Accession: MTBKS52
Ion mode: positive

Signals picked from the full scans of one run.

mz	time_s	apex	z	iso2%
457.223	800	3.0e1	-	-
100.011	800	1.8e1	-	-
510.410	800	1.7e1	-	-
368.310	801	1.3e1	-	-
142.990	801	1.8e1	-	-
100.508	802	5.6e1	-	-
115.964	802	3.0e1	-	-
417.234	802	7.4e1	-	-
491.163	802	4.3e1	-	-
140.997	802	3.5e1	-	-
186.974	802	2.8e1	-	-
144.982	802	1.5e1	-	-
113.964	803	3.1e1	-	-
117.958	803	1.4e1	-	-
335.258	804	1.7e1	-	-
137.964	804	1.7e1	-	-
241.885	804	1.9e1	-	-
143.958	805	4.9e1	-	-
158.965	806	3.2e1	-	-
526.426	806	2.6e1	-	-
493.167	806	1.3e1	-	-
465.377	806	1.8e1	-	-
457.236	806	1.7e1	-	-
184.985	807	5.6e1	-	-
336.319	807	4.3e1	-	-
243.885	807	2.9e1	-	-
140.993	808	2.5e1	-	-
182.959	808	2.2e1	-	-
555.287	808	1.6e1	-	-
524.367	808	1.4e1	-	-
112.517	808	2.9e1	-	-
488.363	808	1.5e1	-	-
245.877	809	1.4e1	-	-
492.281	809	1.9e1	-	-
639.113	810	2.1e1	-	-
973.439	810	1.4e1	-	-
579.175	810	1.3e1	-	-
473.259	810	6.2e1	-	-
917.519	810	3.6e1	-	-
538.179	811	2.9e1	-	-
